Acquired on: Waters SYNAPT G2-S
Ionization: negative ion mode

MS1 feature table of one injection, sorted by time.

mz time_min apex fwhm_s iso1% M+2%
227.021 1.39 3.0e2 3 - -
200.952 1.39 2.9e2 12 - -
141.019 1.40 2.0e3 4 - -
230.012 1.40 1.2e3 3 - -
273.061 1.40 4.3e2 8 - -
243.050 1.40 3.3e2 5 - -
175.061 1.40 2.2e2 10 - -
252.054 1.42 3.2e3 4 - -
142.087 1.42 8.6e2 7 - -
184.061 1.42 5.6e2 4 - -
280.084 1.42 4.4e2 11 - -
155.035 1.42 4.4e2 8 - -
391.079 1.42 4.0e2 4 - -
103.040 1.42 3.0e2 9 - -
254.064 1.42 2.6e2 11 - -
287.984 1.42 2.6e2 7 - -
341.047 1.44 2.6e3 4 - -
143.035 1.44 2.5e3 6 - -
144.066 1.44 2.4e3 4 - -
145.050 1.44 8.1e2 7 - -
377.023 1.44 7.4e2 3 - -
311.037 1.44 6.1e2 5 - -
281.088 1.44 5.9e2 5 - -
387.053 1.44 4.7e2 6 - -
518.110 1.44 4.2e2 4 - -
363.090 1.44 4.0e2 16 - -
253.079 1.44 3.9e2 5 - -
231.050 1.44 3.5e2 6 - -
196.060 1.44 2.8e2 5 - -
249.008 1.44 2.4e2 5 - -
326.050 1.45 2.4e3 4 - -
338.049 1.45 1.5e3 9 - -
238.081 1.45 9.0e2 5 - -
323.095 1.45 6.9e2 6 - -
195.077 1.45 5.7e2 6 - -
439.015 1.45 4.6e2 6 - -
281.075 1.45 3.5e2 5 - -
131.035 1.45 3.1e2 7 - -
248.969 1.45 2.0e2 6 - -
375.128 1.47 1.7e3 5 - -
200.093 1.47 1.5e3 5 - -
432.123 1.47 1.2e3 5 - -
250.038 1.47 1.2e3 6 - -
301.102 1.47 1.1e3 6 - -
344.097 1.47 1.1e3 4 - -
278.069 1.47 9.0e2 8 - -
241.046 1.47 7.5e2 5 - -
398.142 1.47 7.4e2 5 - -
246.006 1.47 6.7e2 7 - -
188.092 1.47 4.8e2 9 - -
179.056 1.47 4.8e2 7 - -
233.012 1.47 4.1e2 7 - -
417.101 1.47 4.1e2 8 - -
356.059 1.47 3.1e2 11 - -
339.057 1.47 2.3e2 11 - -
493.079 1.50 2.3e3 5 - -
296.079 1.50 1.7e3 4 14 -
241.082 1.50 1.6e3 6 - -
170.046 1.50 1.6e3 6 - -
205.071 1.50 1.3e3 6 - -
172.097 1.50 1.3e3 7 - -
232.028 1.50 1.2e3 5 - -
210.038 1.50 1.2e3 6 - -
481.103 1.50 1.1e3 5 - -
290.087 1.50 9.6e2 6 - -
126.056 1.50 9.2e2 6 - -
141.055 1.50 8.8e2 4 - -
345.138 1.50 6.1e2 6 - -
259.093 1.50 5.4e2 9 - -
515.062 1.50 5.2e2 4 - -
100.077 1.50 3.7e2 16 - -
317.049 1.50 3.4e2 9 - -
333.026 1.50 3.1e2 11 - -
397.028 1.50 2.6e2 7 - -
238.072 1.50 2.4e2 8 - -
330.128 1.50 2.1e2 10 - -
340.065 1.52 2.2e3 5 - -
409.123 1.52 2.2e3 3 - -
286.092 1.52 1.5e3 3 - -
417.008 1.52 1.5e3 7 - -
383.116 1.52 1.1e3 6 - -
200.986 1.52 6.3e2 14 - -
197.093 1.52 2.8e2 6 - -
341.104 1.52 2.3e2 12 - -
409.086 1.53 1.6e3 3 - -
245.060 1.53 1.5e3 5 - -
313.055 1.53 1.4e3 4 - -
345.129 1.53 1.1e3 3 - -
277.997 1.53 8.8e2 4 - -
188.055 1.53 5.8e2 10 - -
335.100 1.53 5.3e2 5 - -
285.052 1.53 4.8e2 5 - -
174.956 1.53 4.5e2 16 - -
302.087 1.53 4.5e2 7 - -
440.079 1.53 4.4e2 8 - -
241.979 1.53 4.3e2 10 - -
353.108 1.53 4.1e2 9 - -
203.997 1.55 2.7e3 4 - -
251.113 1.55 2.0e3 3 - -
269.078 1.55 1.6e3 4 - -
